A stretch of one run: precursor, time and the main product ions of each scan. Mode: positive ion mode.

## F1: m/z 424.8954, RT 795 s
105.112:294 125.000:282 151.036:362 181.008:325 184.070:276 199.965:331 214.917:484 220.935:882 222.930:313 232.928:999 250.938:545 266.807:325 341.175:306 352.213:374

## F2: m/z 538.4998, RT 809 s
395.482:231 442.480:163 442.975:163 446.864:202 448.817:193 451.483:359 477.975:160 480.481:326 480.972:181 489.490:267 498.489:999 507.497:691 507.995:178 508.495:175

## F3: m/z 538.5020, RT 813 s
406.867:264 415.190:250 427.906:259 433.462:264 442.478:370 451.486:398 451.523:250 465.880:250 476.772:254 491.767:264 498.490:999 499.001:250 507.501:583 507.998:259

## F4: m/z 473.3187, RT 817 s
123.042:291 292.995:291 312.880:418 314.882:336 323.842:291 351.046:343 360.919:320 375.143:306 382.825:440 386.828:395 395.209:328 412.827:328 428.808:320 473.324:999

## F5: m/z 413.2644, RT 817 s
136.938:421 159.070:430 162.135:464 180.818:473 192.041:430 225.763:421 284.951:482 299.131:447 319.860:394 329.833:552 338.918:622 349.884:430 352.870:999 357.861:473

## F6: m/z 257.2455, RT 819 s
122.947:369 149.009:462 163.905:420 174.985:369 186.068:487 198.933:386 200.928:403 202.929:470 212.953:562 216.932:579 234.946:999 236.950:562 236.977:462 252.967:437

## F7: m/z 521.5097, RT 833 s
324.121:338 388.890:358 389.920:338 395.484:999 412.866:331 424.470:338 433.511:455 442.490:344 442.979:386 451.489:420 451.992:358 467.429:351 472.672:351 498.501:668

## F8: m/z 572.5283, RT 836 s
170.959:477 188.005:599 227.955:633 360.371:444 388.888:511 431.931:555 446.797:422 456.966:466 460.851:455 478.876:588 503.806:533 526.497:999 527.238:477 543.000:455

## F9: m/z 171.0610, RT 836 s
105.071:485 107.062:534 111.938:366 115.968:435 116.936:999 118.931:475 134.941:613 157.084:366

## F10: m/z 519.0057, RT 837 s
168.978:520 365.904:540 395.477:622 422.836:560 426.463:520 442.468:520 442.988:938 451.490:816 478.472:703 480.489:622 489.595:560 498.497:836 500.174:560 507.495:999

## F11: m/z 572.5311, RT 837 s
149.012:293 164.981:325 371.883:331 418.817:275 421.822:319 422.165:375 436.398:319 444.148:269 468.492:293 480.484:269 498.907:275 526.504:999 527.626:343 536.025:262

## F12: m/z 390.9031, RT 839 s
149.021:999 184.968:320 279.921:312 295.916:351 308.278:328 318.854:453 326.374:406 328.169:406 332.877:320 336.936:437 352.922:336 354.885:328 356.887:382 389.237:320

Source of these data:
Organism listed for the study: Bryozoan and Tunicates
Mass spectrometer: maXis
Study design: Extracts of bryozoan and tunicate invertebrates from a reef were profiled by UPLC-MS/MS for molecular networking.
Preparation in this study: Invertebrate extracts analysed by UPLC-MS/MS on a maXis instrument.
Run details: method: UPLC-MS/MS, maXis; material: invertebrate extract (bryozoan or tunicate)
Study: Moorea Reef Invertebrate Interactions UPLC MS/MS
